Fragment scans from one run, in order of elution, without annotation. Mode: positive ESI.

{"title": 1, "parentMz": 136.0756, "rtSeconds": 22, "data": [[91.048, 999], [92.068, 437], [91.837, 291], [91.491, 198], [116.460, 135], [91.275, 94]]}

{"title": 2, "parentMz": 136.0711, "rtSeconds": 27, "data": [[91.051, 999], [120.048, 189], [118.089, 123], [92.051, 74]]}

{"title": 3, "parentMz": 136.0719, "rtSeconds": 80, "data": [[91.046, 999], [105.019, 261], [91.381, 70], [91.657, 70]]}

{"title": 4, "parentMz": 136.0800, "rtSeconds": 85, "data": [[91.052, 999], [92.054, 555], [67.225, 111], [91.375, 42]]}

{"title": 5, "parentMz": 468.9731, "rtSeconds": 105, "data": [[369.986, 999], [351.978, 485], [370.987, 390], [371.988, 332], [374.992, 231], [352.978, 212], [353.967, 148], [281.011, 113], [276.003, 107], [416.978, 103], [335.955, 100], [333.960, 95], [182.020, 93], [375.223, 91]]}

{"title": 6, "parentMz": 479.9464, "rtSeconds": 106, "data": [[456.945, 999], [401.957, 818], [378.924, 603], [342.902, 520], [438.922, 471], [421.019, 429], [472.053, 413], [312.983, 396], [321.121, 388], [344.030, 388], [142.082, 371], [299.141, 371], [354.165, 371], [361.034, 363]]}

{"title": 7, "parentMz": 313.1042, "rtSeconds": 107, "data": [[256.057, 999], [311.275, 999], [291.849, 925], [273.029, 759], [291.047, 740], [253.100, 703], [274.063, 703], [292.035, 647], [118.060, 629], [308.118, 629], [297.157, 592], [91.054, 462], [264.095, 240], [287.074, 240]]}

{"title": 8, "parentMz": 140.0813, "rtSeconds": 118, "data": [[122.068, 999], [95.065, 468]]}

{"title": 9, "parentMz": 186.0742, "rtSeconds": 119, "data": [[123.078, 999], [124.081, 116], [102.043, 110], [115.053, 84], [110.085, 70], [109.054, 59], [130.072, 57], [117.072, 52], [86.057, 47], [108.055, 43]]}

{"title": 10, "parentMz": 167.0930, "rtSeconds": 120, "data": [[96.041, 999], [139.097, 642], [106.061, 511], [122.078, 511], [94.068, 441], [150.093, 394], [107.063, 330], [108.037, 259], [120.080, 215], [110.031, 209], [109.069, 202], [95.064, 198], [123.057, 131], [125.062, 124]]}

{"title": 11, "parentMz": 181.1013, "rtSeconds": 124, "data": [[110.059, 999], [122.066, 687], [104.043, 336], [92.046, 319], [109.093, 312], [106.069, 275], [108.085, 223], [93.047, 220], [120.078, 199], [123.067, 196], [121.082, 165], [96.055, 161], [105.063, 158], [133.049, 155]]}

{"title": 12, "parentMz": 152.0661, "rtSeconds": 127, "data": [[110.037, 999], [118.064, 230], [108.085, 193], [109.075, 188], [106.063, 163], [107.064, 158], [96.042, 104], [135.040, 92], [133.045, 89], [122.053, 87], [127.097, 69]]}

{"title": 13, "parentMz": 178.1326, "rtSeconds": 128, "data": [[121.072, 999], [117.055, 617], [106.060, 537], [104.049, 432], [178.131, 432], [108.075, 413], [122.077, 351], [112.043, 345], [109.078, 327], [133.069, 321], [110.073, 308], [100.073, 284], [93.072, 278], [120.999, 265]]}

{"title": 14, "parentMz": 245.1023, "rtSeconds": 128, "data": [[125.071, 999], [110.061, 253], [98.056, 220], [107.052, 188], [181.096, 183], [102.093, 158], [126.066, 107], [96.047, 94], [121.072, 93], [137.065, 74], [182.104, 73], [123.107, 69], [97.061, 60], [109.059, 59]]}

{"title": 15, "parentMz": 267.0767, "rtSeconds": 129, "data": [[107.054, 999], [119.037, 378], [136.064, 351], [161.072, 276], [120.054, 260], [110.025, 253], [106.069, 204], [122.066, 204], [108.054, 178], [133.066, 170], [121.069, 165], [113.033, 149], [265.063, 145], [96.052, 143]]}

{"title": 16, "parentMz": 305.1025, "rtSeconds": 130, "data": [[305.107, 999], [277.109, 278], [108.038, 92], [137.046, 86], [287.151, 77], [123.077, 68], [110.060, 66], [105.040, 64], [124.094, 60], [126.053, 59], [113.029, 57], [153.051, 57], [303.103, 57], [96.035, 56]]}

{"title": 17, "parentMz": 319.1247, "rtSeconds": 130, "data": [[319.129, 999], [301.127, 310], [137.050, 91], [130.066, 73], [182.075, 72], [317.120, 72], [112.055, 62], [317.191, 57], [117.051, 51], [162.998, 51], [109.058, 50], [126.083, 49], [115.051, 42], [299.105, 40]]}

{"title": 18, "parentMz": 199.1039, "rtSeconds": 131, "data": [[112.034, 999], [130.066, 942], [97.076, 682], [103.052, 658], [108.048, 650], [123.046, 609], [122.057, 544], [93.054, 463], [105.000, 439], [98.060, 430], [156.079, 422], [117.061, 398], [140.110, 390], [104.067, 374]]}

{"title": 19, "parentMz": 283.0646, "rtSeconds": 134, "data": [[108.043, 999], [126.055, 725], [132.066, 531], [268.089, 422], [281.144, 365], [137.038, 291], [264.107, 291], [103.049, 285], [112.030, 268], [93.050, 263], [249.061, 263], [95.028, 257], [94.059, 245], [111.041, 245]]}

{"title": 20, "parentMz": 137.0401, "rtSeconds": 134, "data": [[91.054, 999], [110.031, 720], [121.067, 522], [119.028, 378], [123.060, 333]]}

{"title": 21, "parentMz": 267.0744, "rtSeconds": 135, "data": [[107.047, 999], [137.049, 872], [103.049, 837], [119.032, 823], [136.062, 711], [104.067, 647], [94.032, 464], [130.047, 408], [123.073, 359], [96.013, 324], [153.037, 324], [126.052, 295], [120.022, 289], [115.053, 281]]}

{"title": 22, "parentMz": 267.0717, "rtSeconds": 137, "data": [[119.032, 999], [136.064, 739], [137.042, 479], [144.048, 356], [122.072, 349], [145.983, 342], [135.031, 315], [112.077, 294], [108.048, 287], [152.059, 287], [115.056, 274], [132.083, 253], [96.044, 239], [107.058, 239]]}

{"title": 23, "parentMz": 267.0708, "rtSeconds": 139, "data": [[267.068, 999], [108.052, 624], [109.054, 475], [136.054, 443], [97.026, 375], [137.041, 356], [110.039, 343], [152.070, 343], [99.045, 312], [128.037, 306], [98.981, 300], [115.050, 300], [116.050, 300], [113.049, 293]]}

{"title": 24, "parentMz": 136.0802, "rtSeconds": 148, "data": [[91.052, 999], [92.064, 237], [48.647, 103], [57.078, 99], [45.564, 85], [88.225, 72], [90.626, 72], [91.265, 67]]}

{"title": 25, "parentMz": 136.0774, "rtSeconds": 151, "data": [[91.050, 999], [92.051, 157], [120.048, 106], [91.688, 51]]}

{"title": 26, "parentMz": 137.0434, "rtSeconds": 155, "data": [[91.051, 999], [119.030, 407], [108.076, 134], [91.423, 130], [52.548, 60], [92.248, 55]]}

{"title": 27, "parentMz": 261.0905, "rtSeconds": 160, "data": [[141.068, 999], [197.089, 553], [125.070, 478], [123.054, 409], [120.076, 330], [96.002, 282], [124.063, 282], [121.073, 260], [94.019, 229], [169.103, 229], [150.104, 223], [97.073, 213], [126.049, 213], [106.065, 207]]}

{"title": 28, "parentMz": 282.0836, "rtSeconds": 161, "data": [[264.077, 999], [280.110, 670], [121.064, 368], [266.106, 301], [152.062, 249], [265.041, 196], [95.075, 193], [128.042, 189], [138.103, 175], [96.046, 161], [112.030, 161], [154.021, 161], [110.045, 158], [273.236, 151]]}

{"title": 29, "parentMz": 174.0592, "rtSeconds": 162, "data": [[102.045, 999], [103.045, 534], [98.056, 382], [128.053, 356], [146.074, 321], [91.055, 317], [130.076, 287], [117.055, 265], [129.060, 217], [105.055, 213], [114.049, 200], [111.058, 187], [104.052, 174], [109.048, 156]]}

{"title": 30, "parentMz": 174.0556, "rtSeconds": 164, "data": [[103.049, 999], [146.063, 965], [102.043, 917], [117.056, 536], [129.038, 459], [104.052, 425], [101.036, 372], [135.040, 309], [114.066, 251], [116.049, 251], [133.050, 222], [98.057, 217], [127.043, 212], [130.094, 212]]}

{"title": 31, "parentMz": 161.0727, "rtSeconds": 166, "data": [[90.041, 999], [117.049, 747], [116.046, 607], [161.076, 532], [93.039, 467], [131.058, 467], [103.063, 439], [118.047, 411], [89.037, 401], [91.051, 392], [133.053, 392], [142.079, 392], [136.057, 345], [122.099, 336]]}

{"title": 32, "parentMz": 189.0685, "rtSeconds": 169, "data": [[117.061, 999], [104.047, 985], [118.048, 848], [130.060, 625], [128.044, 618], [91.053, 424], [102.047, 424], [145.064, 388], [119.075, 367], [133.094, 345], [115.053, 309], [90.029, 302], [107.038, 302], [127.033, 302]]}

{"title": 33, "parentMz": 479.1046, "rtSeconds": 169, "data": [[267.067, 999], [251.050, 630], [283.064, 421], [110.058, 398], [136.077, 346], [137.042, 312], [268.069, 303], [121.052, 275], [282.031, 270], [304.033, 256], [272.033, 246], [252.045, 227], [271.106, 227], [305.002, 208]]}

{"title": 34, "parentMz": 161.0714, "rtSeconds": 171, "data": [[116.042, 999], [117.049, 817], [104.054, 791], [91.049, 593], [118.055, 536], [89.031, 473], [100.067, 453], [90.039, 395], [105.050, 239], [115.035, 203], [120.043, 193], [129.047, 172], [93.062, 166], [131.068, 166]]}

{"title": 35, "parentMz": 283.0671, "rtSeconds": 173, "data": [[110.034, 999], [281.088, 808], [137.064, 739], [112.036, 660], [241.103, 495], [127.051, 469], [116.049, 417], [86.053, 400], [124.037, 400], [161.074, 400], [245.014, 391], [116.992, 382], [267.087, 374], [98.053, 348]]}

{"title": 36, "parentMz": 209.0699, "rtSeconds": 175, "data": [[115.058, 999], [98.050, 882], [119.036, 708], [137.049, 645], [110.030, 597], [94.032, 558], [108.069, 383], [134.070, 301], [122.062, 267], [103.060, 262], [167.151, 223], [91.053, 218], [114.080, 213], [142.058, 213]]}

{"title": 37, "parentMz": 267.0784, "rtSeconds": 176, "data": [[137.049, 999], [110.032, 648], [95.055, 403], [153.041, 327], [117.055, 255], [119.028, 216], [115.033, 207], [152.056, 207], [265.046, 207], [86.054, 197], [82.967, 187], [136.077, 168], [97.020, 149], [98.042, 139]]}

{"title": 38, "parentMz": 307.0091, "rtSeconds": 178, "data": [[155.085, 999], [99.090, 376], [127.082, 341], [130.063, 333], [109.060, 256], [103.052, 239], [128.045, 239], [132.048, 239], [305.178, 230], [91.054, 226], [107.055, 226], [288.103, 222], [143.070, 218], [102.046, 192]]}

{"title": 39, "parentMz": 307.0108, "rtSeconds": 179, "data": [[305.099, 999], [261.085, 959], [127.084, 946], [108.066, 866], [282.007, 706], [99.087, 666], [174.066, 653], [118.057, 626], [271.013, 586], [279.069, 573], [108.012, 560], [112.074, 546], [119.025, 546], [292.125, 546]]}

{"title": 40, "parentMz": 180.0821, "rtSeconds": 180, "data": [[110.039, 999], [180.086, 783], [109.008, 721], [117.052, 546], [93.065, 525], [119.034, 505], [132.040, 505], [100.067, 494], [103.050, 494], [138.052, 494], [138.134, 494], [112.074, 474], [121.029, 474], [137.076, 422]]}

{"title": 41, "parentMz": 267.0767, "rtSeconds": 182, "data": [[265.096, 999], [137.082, 444], [119.031, 425], [110.979, 416], [130.981, 416], [96.051, 388], [113.020, 388], [122.069, 370], [123.076, 351], [92.041, 342], [155.075, 342], [144.087, 333], [118.057, 314], [105.054, 296]]}

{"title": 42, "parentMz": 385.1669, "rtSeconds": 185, "data": [[385.165, 999], [137.047, 274], [383.193, 239], [123.083, 149], [270.161, 139], [136.089, 137], [366.307, 130], [333.958, 125], [144.048, 116], [101.059, 113], [147.057, 113], [279.004, 111], [336.097, 109], [94.059, 106]]}

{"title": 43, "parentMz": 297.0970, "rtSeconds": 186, "data": [[122.064, 999], [123.075, 352], [295.134, 264], [255.015, 250], [278.095, 202], [113.961, 188], [110.081, 185], [112.046, 185], [229.037, 164], [133.052, 161], [127.095, 157], [107.089, 154], [132.066, 151], [117.058, 137]]}

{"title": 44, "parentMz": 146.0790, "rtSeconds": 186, "data": [[114.028, 999], [144.052, 309], [95.773, 227], [111.060, 118]]}

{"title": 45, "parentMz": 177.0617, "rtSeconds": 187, "data": [[103.043, 999], [104.054, 490], [129.043, 361], [118.060, 333], [107.050, 309], [116.068, 276], [105.043, 271], [120.051, 271], [117.068, 233], [99.062, 228], [106.022, 219], [147.067, 209], [121.083, 205], [149.051, 185]]}

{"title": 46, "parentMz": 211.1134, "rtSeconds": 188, "data": [[134.060, 999], [115.049, 639], [106.064, 487], [152.068, 322], [94.061, 310], [108.042, 310], [110.057, 241], [153.071, 198], [116.049, 154], [98.054, 153], [114.102, 149], [107.072, 146], [137.053, 141], [124.073, 129]]}

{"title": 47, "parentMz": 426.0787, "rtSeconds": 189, "data": [[283.068, 999], [272.025, 386], [268.066, 350], [367.043, 274], [281.039, 270], [269.077, 231], [273.073, 211], [363.123, 188], [267.071, 175], [382.045, 171], [352.421, 158], [301.072, 148], [338.013, 148], [227.115, 145]]}

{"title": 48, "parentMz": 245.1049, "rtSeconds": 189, "data": [[125.070, 999], [181.094, 183], [153.099, 100], [126.071, 93], [98.056, 91], [120.077, 47]]}

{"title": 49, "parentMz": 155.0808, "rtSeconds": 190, "data": [[127.083, 999], [110.061, 410], [128.071, 389], [98.056, 330], [99.091, 238], [93.041, 192], [119.061, 184], [100.096, 167], [115.079, 163], [137.058, 146]]}

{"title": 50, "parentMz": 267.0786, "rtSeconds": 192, "data": [[267.076, 999], [265.057, 166], [137.041, 158], [123.054, 143], [124.084, 140], [250.078, 137], [128.047, 134], [147.094, 129], [107.047, 117], [108.056, 114], [143.060, 111], [96.049, 108], [127.081, 108], [113.021, 102]]}

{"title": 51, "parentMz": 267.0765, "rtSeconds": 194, "data": [[267.077, 999], [265.055, 353], [120.049, 298], [110.039, 242], [187.077, 217], [108.084, 200], [232.066, 187], [96.075, 183], [109.046, 140], [117.066, 81], [265.179, 51], [233.267, 42], [95.057, 34]]}

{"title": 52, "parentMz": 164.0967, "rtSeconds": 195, "data": [[105.064, 999], [94.055, 462], [120.047, 276], [122.047, 218], [162.079, 218], [100.062, 213], [121.047, 207], [108.088, 202], [95.054, 186], [117.063, 154], [150.071, 122], [61.037, 117], [118.039, 106], [137.080, 85]]}

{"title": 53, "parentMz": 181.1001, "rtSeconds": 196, "data": [[118.029, 999], [107.059, 539], [122.059, 531], [91.043, 380], [104.047, 380], [94.056, 365], [110.056, 365], [120.039, 365], [97.961, 341], [97.060, 293], [108.075, 278], [121.999, 270], [125.059, 246], [104.865, 166]]}

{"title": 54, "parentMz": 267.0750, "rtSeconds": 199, "data": [[267.075, 999], [123.097, 358], [130.062, 358], [124.086, 259], [94.031, 207], [91.046, 193], [108.070, 189], [129.067, 189], [107.036, 179], [99.040, 174], [250.105, 174], [117.081, 170], [137.041, 170], [103.078, 146]]}

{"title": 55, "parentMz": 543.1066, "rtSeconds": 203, "data": [[302.105, 999], [543.102, 986], [317.013, 736], [297.097, 708], [300.071, 683], [299.066, 536], [267.072, 523], [123.079, 457], [301.113, 417], [296.099, 335], [541.137, 332], [283.080, 313], [340.034, 291], [298.105, 250]]}

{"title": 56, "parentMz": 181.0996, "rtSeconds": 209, "data": [[125.070, 999], [118.032, 968], [121.072, 683], [99.045, 479], [137.071, 479], [111.062, 469], [99.854, 418], [106.060, 316], [165.002, 296], [103.049, 235], [164.106, 235], [100.009, 184], [102.997, 133], [124.954, 71]]}

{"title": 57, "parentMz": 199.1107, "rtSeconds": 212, "data": [[130.064, 999], [107.047, 969], [108.054, 718], [111.047, 598], [117.057, 431], [133.063, 389], [124.050, 383], [103.066, 377], [110.053, 377], [146.050, 353], [94.049, 329], [199.107, 317], [137.080, 299], [113.068, 293]]}

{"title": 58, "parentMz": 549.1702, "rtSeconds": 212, "data": [[305.089, 999], [267.074, 820], [302.102, 398], [303.104, 286], [306.107, 236], [304.092, 223], [307.108, 133], [268.077, 130], [158.057, 125], [308.090, 118], [436.083, 107], [332.106, 88], [318.017, 83], [299.010, 80]]}

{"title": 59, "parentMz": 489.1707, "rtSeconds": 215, "data": [[125.070, 999], [181.101, 315], [245.097, 206], [153.098, 137], [267.087, 120], [243.094, 83], [126.070, 69], [121.080, 58], [269.085, 54], [246.100, 52], [144.053, 49], [489.176, 43]]}

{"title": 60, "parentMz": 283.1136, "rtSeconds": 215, "data": [[137.041, 999], [266.132, 741], [110.029, 616], [99.071, 491], [123.096, 491], [118.077, 441], [150.066, 425], [113.069, 416], [151.082, 408], [120.038, 366], [101.062, 358], [128.073, 350], [132.040, 350], [269.095, 350]]}

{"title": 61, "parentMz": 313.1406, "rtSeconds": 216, "data": [[313.144, 999], [311.144, 773], [293.146, 268], [112.059, 237], [113.030, 187], [107.051, 159], [98.058, 151], [131.086, 142], [123.080, 134], [110.092, 128], [96.045, 126], [109.084, 123], [144.041, 120], [307.045, 120]]}

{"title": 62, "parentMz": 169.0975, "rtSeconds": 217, "data": [[98.056, 999], [126.053, 407], [106.063, 293], [95.090, 271], [113.101, 271], [89.033, 264], [96.071, 250], [110.024, 250], [99.060, 228], [149.189, 193], [117.003, 128], [108.848, 86]]}

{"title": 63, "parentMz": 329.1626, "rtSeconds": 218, "data": [[327.098, 999], [121.043, 803], [109.079, 745], [286.121, 725], [264.094, 647], [327.253, 549], [299.106, 500], [136.032, 431], [155.112, 402], [283.196, 402], [319.075, 402], [269.115, 392], [122.062, 372], [301.061, 363]]}

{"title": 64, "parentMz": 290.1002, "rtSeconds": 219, "data": [[130.066, 999], [273.133, 358], [288.134, 277], [159.062, 263], [270.064, 174], [112.070, 168], [169.088, 126], [105.040, 120], [158.058, 120], [109.024, 118], [255.131, 115], [264.145, 112], [272.082, 109], [92.065, 104]]}

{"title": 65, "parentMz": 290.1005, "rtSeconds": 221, "data": [[130.062, 999], [158.061, 479], [288.118, 167], [112.034, 122], [103.060, 96], [144.078, 89], [159.068, 89], [95.999, 84], [121.071, 83], [102.057, 74], [119.047, 74], [95.057, 73], [145.127, 73], [118.067, 69]]}

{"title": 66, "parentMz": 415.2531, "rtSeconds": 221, "data": [[415.258, 999], [299.054, 153], [110.064, 107], [154.088, 76], [118.078, 75], [153.052, 64], [298.039, 63], [270.023, 57], [317.014, 57], [282.094, 51], [325.039, 50], [352.068, 49], [397.259, 49], [264.077, 48]]}

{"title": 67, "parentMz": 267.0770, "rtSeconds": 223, "data": [[267.077, 999], [123.062, 134], [117.092, 95], [138.061, 93], [203.088, 84], [265.085, 84], [146.030, 66], [122.056, 64], [146.082, 64], [130.070, 52], [149.994, 48], [112.049, 43]]}

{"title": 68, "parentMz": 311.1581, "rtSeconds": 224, "data": [[311.162, 999], [267.172, 218], [293.165, 169], [130.064, 87], [117.061, 83], [265.157, 77], [287.033, 72], [109.074, 65], [134.087, 50], [107.064, 43], [295.147, 42], [122.114, 41], [139.081, 41], [209.164, 40]]}

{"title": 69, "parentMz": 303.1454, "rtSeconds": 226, "data": [[301.185, 999], [94.033, 533], [115.031, 466], [288.075, 433], [287.995, 408], [98.006, 400], [254.930, 400], [99.042, 391], [100.077, 383], [270.068, 358], [97.038, 350], [281.128, 350], [95.055, 341], [106.064, 333]]}

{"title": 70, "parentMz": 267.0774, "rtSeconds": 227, "data": [[267.078, 999], [100.074, 662], [108.044, 264], [123.069, 200], [124.073, 177], [107.049, 154], [95.053, 145], [109.095, 134], [97.067, 131], [110.057, 128], [129.073, 122], [158.064, 119], [161.054, 119], [141.080, 99]]}

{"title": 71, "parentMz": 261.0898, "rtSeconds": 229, "data": [[261.088, 999], [125.064, 856], [100.074, 742], [105.056, 628], [130.064, 531], [110.036, 525], [118.025, 405], [110.078, 394], [135.042, 308], [181.106, 308], [117.089, 297], [136.081, 285], [96.038, 263], [131.111, 234]]}

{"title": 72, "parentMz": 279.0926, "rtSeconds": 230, "data": [[123.076, 999], [261.089, 508], [119.032, 341], [108.049, 287], [125.091, 264], [133.054, 247], [106.057, 214], [98.058, 184], [109.078, 184], [115.050, 170], [103.050, 164], [153.098, 164], [259.099, 160], [111.065, 144]]}

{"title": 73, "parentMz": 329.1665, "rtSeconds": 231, "data": [[329.167, 999], [109.073, 163], [123.085, 57], [311.164, 50], [155.076, 41], [313.104, 36], [312.166, 35], [110.079, 32], [327.111, 25], [301.052, 17], [86.056, 16], [141.144, 16], [103.050, 15], [154.164, 15]]}

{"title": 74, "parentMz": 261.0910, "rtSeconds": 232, "data": [[125.069, 999], [105.039, 488], [115.047, 453], [121.082, 429], [122.096, 311], [136.035, 300], [99.092, 288], [118.036, 288], [176.027, 288], [133.056, 270], [123.075, 259], [215.091, 253], [130.058, 247], [158.054, 247]]}

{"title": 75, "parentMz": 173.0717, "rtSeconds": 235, "data": [[103.050, 999], [130.064, 851], [102.045, 255], [104.054, 193], [117.054, 188], [101.003, 111], [119.042, 111], [128.047, 109], [105.057, 107], [131.063, 98], [115.041, 96], [108.056, 94], [146.047, 94], [127.035, 92]]}

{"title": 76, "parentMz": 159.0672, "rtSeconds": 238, "data": [[100.076, 999], [130.062, 356], [103.050, 312], [100.017, 217], [99.002, 170], [129.048, 142], [98.062, 136], [93.036, 134], [144.047, 125], [101.081, 122], [89.034, 109], [114.089, 106], [143.056, 103], [131.020, 75]]}

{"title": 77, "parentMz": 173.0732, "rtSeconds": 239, "data": [[102.043, 999], [103.051, 606], [130.060, 363], [129.054, 307], [104.049, 182], [128.045, 129], [145.070, 119], [155.063, 98], [100.070, 89], [101.038, 89], [105.026, 84], [105.929, 84], [145.135, 77], [115.049, 75]]}

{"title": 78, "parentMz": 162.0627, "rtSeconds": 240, "data": [[105.068, 999], [100.067, 755], [120.058, 482], [130.057, 390], [115.055, 273], [131.064, 214], [106.056, 205], [118.063, 195], [117.051, 180], [93.039, 161], [144.059, 127], [103.111, 112], [99.064, 107], [107.084, 93]]}

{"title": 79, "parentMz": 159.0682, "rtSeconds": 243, "data": [[100.071, 999], [130.065, 510], [103.053, 302], [102.049, 176], [99.010, 163], [120.046, 146], [112.014, 103], [98.012, 94], [101.033, 88], [144.057, 88], [128.049, 54], [130.156, 41]]}

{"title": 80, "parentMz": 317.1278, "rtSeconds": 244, "data": [[130.068, 999], [132.081, 306], [159.063, 245], [158.057, 177], [131.064, 156], [117.060, 150], [315.155, 140], [115.063, 138], [160.070, 102], [103.055, 90], [118.059, 89], [300.131, 86], [105.069, 80], [129.053, 77]]}

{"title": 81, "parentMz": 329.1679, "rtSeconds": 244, "data": [[329.168, 999], [109.076, 119], [311.174, 62], [155.080, 49], [313.118, 46], [97.073, 28], [327.154, 28], [108.044, 20], [114.051, 20], [124.088, 20], [125.068, 19], [137.065, 18], [283.166, 18], [136.097, 17]]}

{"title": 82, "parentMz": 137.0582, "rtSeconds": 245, "data": [[91.048, 999], [126.054, 193], [109.071, 172], [92.975, 99], [93.075, 52]]}

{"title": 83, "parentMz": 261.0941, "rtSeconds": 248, "data": [[261.096, 999], [125.071, 416], [111.046, 242], [117.051, 228], [259.165, 208], [99.052, 201], [137.052, 198], [126.108, 181], [95.040, 157], [136.035, 143], [145.089, 143], [126.029, 140], [103.050, 133], [130.066, 133]]}

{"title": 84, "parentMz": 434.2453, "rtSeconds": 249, "data": [[434.249, 999], [263.155, 335], [300.098, 64], [126.087, 57], [110.067, 48], [261.092, 40], [264.154, 39], [346.015, 39], [100.071, 38], [284.108, 37], [112.081, 36], [158.057, 35], [406.065, 35], [102.068, 35]]}

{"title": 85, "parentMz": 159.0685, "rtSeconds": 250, "data": [[130.063, 999], [103.051, 225], [115.048, 159], [129.047, 156], [131.069, 104], [102.045, 87], [104.050, 73], [91.050, 71], [117.060, 71], [127.102, 70], [101.028, 66], [98.057, 60], [105.047, 60], [113.019, 60]]}

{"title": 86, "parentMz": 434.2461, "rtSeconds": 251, "data": [[434.246, 999], [263.156, 347], [110.057, 103], [154.092, 80], [98.096, 53], [264.158, 39], [417.225, 30], [370.081, 22], [111.060, 20], [135.064, 20], [118.075, 19], [418.216, 19], [390.014, 18], [286.152, 18]]}

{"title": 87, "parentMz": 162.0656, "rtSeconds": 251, "data": [[120.052, 999], [105.065, 340], [93.043, 258], [121.057, 114], [134.050, 71], [118.034, 60], [91.048, 54], [133.047, 54], [144.052, 47], [104.051, 45]]}

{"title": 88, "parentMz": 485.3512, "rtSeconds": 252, "data": [[108.042, 999], [102.093, 399], [450.136, 399], [303.184, 393], [126.060, 337], [271.028, 337], [329.107, 331], [153.100, 324], [277.121, 324], [334.092, 317], [300.097, 310], [455.205, 303], [266.036, 296], [384.100, 296]]}

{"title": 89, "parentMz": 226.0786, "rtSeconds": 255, "data": [[108.045, 999], [109.047, 147], [126.056, 130]]}

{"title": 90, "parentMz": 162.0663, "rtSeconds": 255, "data": [[120.056, 999], [105.067, 424], [93.038, 246], [145.071, 185], [121.054, 122], [103.047, 109], [118.046, 76], [91.047, 60], [144.075, 60], [106.064, 50], [100.020, 49], [104.051, 49], [117.048, 47]]}

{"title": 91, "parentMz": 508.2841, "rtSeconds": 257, "data": [[508.280, 999], [110.057, 165], [263.156, 148], [108.052, 86], [135.100, 49], [302.057, 48], [488.131, 48], [262.045, 47], [297.096, 46], [334.090, 46], [130.041, 45], [374.089, 44], [320.204, 43], [371.224, 43]]}

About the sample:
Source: Bacteria (unidentified marine isolate)
Mass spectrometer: micrOTOF-Q II
Study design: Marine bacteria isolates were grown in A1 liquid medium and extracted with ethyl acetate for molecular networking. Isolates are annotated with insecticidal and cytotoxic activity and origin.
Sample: method: C18 reverse phase, ESI positive, micrOTOF-Q II; medium: A1 liquid medium; material: bacterial culture extract; extract: ethyl acetate; insecticidal activity class: C
Data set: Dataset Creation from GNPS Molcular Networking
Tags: Marine, Bacteria
